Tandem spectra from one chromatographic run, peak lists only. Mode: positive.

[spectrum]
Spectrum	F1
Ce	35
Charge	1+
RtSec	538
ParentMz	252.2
peak	Peak m/z	I
1	207.1	1.00
2	208.2	0.09

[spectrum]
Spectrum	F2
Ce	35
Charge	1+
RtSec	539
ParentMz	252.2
peak	Peak m/z	I
1	207.1	1.00
2	208.2	0.10
3	235.1	0.02

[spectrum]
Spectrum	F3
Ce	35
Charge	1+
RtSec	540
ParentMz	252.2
peak	Peak m/z	I
1	175.2	0.03
2	207.0	1.00
3	208.2	0.07

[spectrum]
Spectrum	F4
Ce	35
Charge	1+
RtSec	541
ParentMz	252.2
peak	Peak m/z	I
1	207.1	1.00
2	208.2	0.08

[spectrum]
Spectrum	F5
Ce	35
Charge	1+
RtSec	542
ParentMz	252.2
peak	Peak m/z	I
1	175.1	0.02
2	207.1	1.00
3	208.1	0.08
4	235.1	0.03

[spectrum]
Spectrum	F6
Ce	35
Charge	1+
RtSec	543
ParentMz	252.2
peak	Peak m/z	I
1	207.1	1.00
2	208.2	0.11

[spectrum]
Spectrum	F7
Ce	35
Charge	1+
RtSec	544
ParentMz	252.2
peak	Peak m/z	I
1	207.1	1.00
2	208.1	0.10

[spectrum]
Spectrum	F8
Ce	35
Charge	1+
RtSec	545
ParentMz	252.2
peak	Peak m/z	I
1	207.1	1.00
2	208.1	0.08

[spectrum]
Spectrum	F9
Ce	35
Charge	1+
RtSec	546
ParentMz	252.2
peak	Peak m/z	I
1	175.1	0.02
2	207.1	1.00
3	208.2	0.08

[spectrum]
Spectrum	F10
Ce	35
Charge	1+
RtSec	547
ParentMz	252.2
peak	Peak m/z	I
1	175.1	0.02
2	207.1	1.00
3	208.3	0.09

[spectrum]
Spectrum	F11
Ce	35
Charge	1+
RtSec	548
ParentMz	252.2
peak	Peak m/z	I
1	207.1	1.00
2	208.1	0.09

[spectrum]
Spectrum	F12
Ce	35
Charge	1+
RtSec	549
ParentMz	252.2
peak	Peak m/z	I
1	207.1	1.00
2	208.2	0.08

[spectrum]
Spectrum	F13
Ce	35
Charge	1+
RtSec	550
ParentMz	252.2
peak	Peak m/z	I
1	207.1	1.00
2	208.1	0.10

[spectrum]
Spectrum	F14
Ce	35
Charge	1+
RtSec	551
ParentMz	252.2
peak	Peak m/z	I
1	207.1	1.00
2	208.2	0.10
3	235.2	0.02

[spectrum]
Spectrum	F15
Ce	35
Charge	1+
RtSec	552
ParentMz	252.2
peak	Peak m/z	I
1	207.1	1.00
2	208.2	0.08

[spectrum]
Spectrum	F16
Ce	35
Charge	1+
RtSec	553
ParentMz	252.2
peak	Peak m/z	I
1	207.1	1.00
2	208.2	0.07
3	235.0	0.02

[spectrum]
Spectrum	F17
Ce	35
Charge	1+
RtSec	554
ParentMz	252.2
peak	Peak m/z	I
1	207.1	1.00
2	208.1	0.09
3	235.0	0.02

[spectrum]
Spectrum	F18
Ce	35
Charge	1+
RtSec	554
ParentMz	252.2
peak	Peak m/z	I
1	207.1	1.00
2	208.2	0.10

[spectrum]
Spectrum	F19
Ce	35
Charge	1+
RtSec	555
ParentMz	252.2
peak	Peak m/z	I
1	207.0	1.00
2	208.1	0.11

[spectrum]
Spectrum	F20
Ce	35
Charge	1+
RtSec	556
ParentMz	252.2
peak	Peak m/z	I
1	207.1	1.00
2	208.1	0.10

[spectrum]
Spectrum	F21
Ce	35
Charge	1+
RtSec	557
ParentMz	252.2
peak	Peak m/z	I
1	207.1	1.00
2	208.2	0.09

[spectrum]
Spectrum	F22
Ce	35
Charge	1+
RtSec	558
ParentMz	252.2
peak	Peak m/z	I
1	175.0	0.02
2	207.1	1.00
3	208.2	0.11

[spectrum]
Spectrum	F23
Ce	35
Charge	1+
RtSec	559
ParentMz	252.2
peak	Peak m/z	I
1	207.1	1.00
2	208.2	0.08

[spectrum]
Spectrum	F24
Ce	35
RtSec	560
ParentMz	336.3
peak	Peak m/z	I
1	130.1	1.00
2	249.1	0.03
3	288.9	0.03
4	289.9	0.02
5	291.1	0.02
6	293.8	0.02
7	294.9	0.03
8	316.9	0.03
9	319.1	0.04

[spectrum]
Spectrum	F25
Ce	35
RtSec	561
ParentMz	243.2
peak	Peak m/z	I
1	197.1	0.02
2	198.2	1.00
3	225.1	0.02

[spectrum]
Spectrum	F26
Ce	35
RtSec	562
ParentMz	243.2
peak	Peak m/z	I
1	197.3	0.03
2	198.2	1.00

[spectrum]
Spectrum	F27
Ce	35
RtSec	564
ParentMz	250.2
peak	Peak m/z	I
1	100.9	0.06
2	115.0	0.31
3	116.2	0.03
4	117.0	0.12
5	173.0	1.00
6	174.0	0.11
7	174.9	0.07
8	230.9	0.05

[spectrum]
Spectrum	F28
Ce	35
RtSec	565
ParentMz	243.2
peak	Peak m/z	I
1	197.1	0.02
2	198.2	1.00

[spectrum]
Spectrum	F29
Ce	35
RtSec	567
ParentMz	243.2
peak	Peak m/z	I
1	197.3	0.03
2	198.2	1.00

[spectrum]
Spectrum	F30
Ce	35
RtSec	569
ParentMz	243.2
peak	Peak m/z	I
1	198.1	1.00
2	225.1	0.03

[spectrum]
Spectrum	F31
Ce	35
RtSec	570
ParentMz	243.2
peak	Peak m/z	I
1	198.2	1.00

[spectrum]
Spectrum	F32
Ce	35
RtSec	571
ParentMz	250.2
peak	Peak m/z	I
1	101.0	0.05
2	115.0	0.38
3	116.0	0.03
4	117.0	0.12
5	173.0	1.00
6	174.1	0.12
7	175.0	0.06
8	231.0	0.06

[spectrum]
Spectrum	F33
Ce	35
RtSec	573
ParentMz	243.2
peak	Peak m/z	I
1	198.2	1.00
2	225.2	0.02

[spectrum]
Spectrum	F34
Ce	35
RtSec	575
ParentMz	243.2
peak	Peak m/z	I
1	197.3	0.02
2	198.2	1.00
3	225.0	0.03

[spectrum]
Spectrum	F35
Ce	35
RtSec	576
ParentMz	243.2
peak	Peak m/z	I
1	198.2	1.00

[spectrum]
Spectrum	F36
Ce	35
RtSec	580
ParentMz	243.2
peak	Peak m/z	I
1	198.1	1.00
2	225.1	0.02

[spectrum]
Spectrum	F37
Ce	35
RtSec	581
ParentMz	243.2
peak	Peak m/z	I
1	198.2	1.00
2	225.1	0.02

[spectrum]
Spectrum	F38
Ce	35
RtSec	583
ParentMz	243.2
peak	Peak m/z	I
1	198.2	1.00
2	225.1	0.02

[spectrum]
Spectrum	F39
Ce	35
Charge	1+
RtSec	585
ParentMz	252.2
peak	Peak m/z	I
1	207.1	1.00
2	208.1	0.10
3	235.0	0.03

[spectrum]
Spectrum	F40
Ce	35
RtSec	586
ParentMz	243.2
peak	Peak m/z	I
1	198.2	1.00

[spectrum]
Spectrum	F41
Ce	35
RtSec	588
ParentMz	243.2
peak	Peak m/z	I
1	198.2	1.00
2	225.1	0.02

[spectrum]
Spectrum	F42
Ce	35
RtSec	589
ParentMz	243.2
peak	Peak m/z	I
1	198.1	1.00

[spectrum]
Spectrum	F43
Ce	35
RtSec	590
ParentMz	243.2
peak	Peak m/z	I
1	197.3	0.03
2	198.2	1.00
3	225.1	0.02

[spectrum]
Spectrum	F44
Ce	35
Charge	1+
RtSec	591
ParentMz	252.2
peak	Peak m/z	I
1	207.1	1.00
2	208.2	0.10
3	235.1	0.02

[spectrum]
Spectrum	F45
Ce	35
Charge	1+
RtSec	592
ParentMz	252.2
peak	Peak m/z	I
1	207.1	1.00
2	208.1	0.11
3	209.2	0.02
4	235.2	0.02

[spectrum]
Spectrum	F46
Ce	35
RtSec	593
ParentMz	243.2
peak	Peak m/z	I
1	197.3	0.02
2	198.2	1.00

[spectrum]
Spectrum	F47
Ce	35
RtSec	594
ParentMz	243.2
peak	Peak m/z	I
1	198.2	1.00

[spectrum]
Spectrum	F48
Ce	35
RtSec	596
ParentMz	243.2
peak	Peak m/z	I
1	198.2	1.00

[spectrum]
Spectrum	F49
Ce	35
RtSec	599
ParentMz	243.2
peak	Peak m/z	I
1	197.3	0.03
2	198.2	1.00
3	225.1	0.02

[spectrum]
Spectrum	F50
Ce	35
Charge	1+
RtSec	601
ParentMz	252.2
peak	Peak m/z	I
1	207.1	1.00
2	208.2	0.11

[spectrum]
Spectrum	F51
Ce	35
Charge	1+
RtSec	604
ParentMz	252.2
peak	Peak m/z	I
1	207.1	1.00
2	208.2	0.11
3	235.1	0.02

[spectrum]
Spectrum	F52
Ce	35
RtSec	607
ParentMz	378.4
peak	Peak m/z	I
1	130.1	1.00
2	331.1	0.04
3	332.3	0.02
4	359.1	0.02
5	361.0	0.06

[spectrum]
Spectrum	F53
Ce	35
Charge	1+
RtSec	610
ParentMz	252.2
peak	Peak m/z	I
1	207.1	1.00
2	208.2	0.12

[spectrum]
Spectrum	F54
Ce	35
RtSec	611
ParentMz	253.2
peak	Peak m/z	I
1	207.1	1.00
2	208.1	0.14
3	235.1	0.02

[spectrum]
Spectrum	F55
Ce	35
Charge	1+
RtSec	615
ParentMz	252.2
peak	Peak m/z	I
1	207.1	1.00
2	208.2	0.10
3	235.0	0.03

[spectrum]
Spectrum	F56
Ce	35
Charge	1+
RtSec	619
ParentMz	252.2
peak	Peak m/z	I
1	207.1	1.00
2	208.1	0.12
3	234.9	0.02

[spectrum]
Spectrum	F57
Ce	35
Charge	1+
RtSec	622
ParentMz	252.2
peak	Peak m/z	I
1	207.1	1.00
2	208.2	0.11

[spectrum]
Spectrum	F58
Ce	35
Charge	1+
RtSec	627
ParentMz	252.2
peak	Peak m/z	I
1	207.1	1.00
2	208.1	0.10

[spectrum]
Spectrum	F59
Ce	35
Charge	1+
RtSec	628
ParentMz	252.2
peak	Peak m/z	I
1	207.0	1.00
2	208.1	0.08
3	235.1	0.03

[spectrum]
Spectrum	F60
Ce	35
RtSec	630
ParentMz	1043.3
peak	Peak m/z	I
1	855.9	0.43
2	905.9	0.10
3	923.9	0.22
4	981.6	0.20
5	995.2	0.28
6	996.8	0.15
7	1006.7	0.46
8	1008.8	1.00

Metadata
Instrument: LTQ-FT (Thermo Fisher Scientific)
This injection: a blank or control run
Study: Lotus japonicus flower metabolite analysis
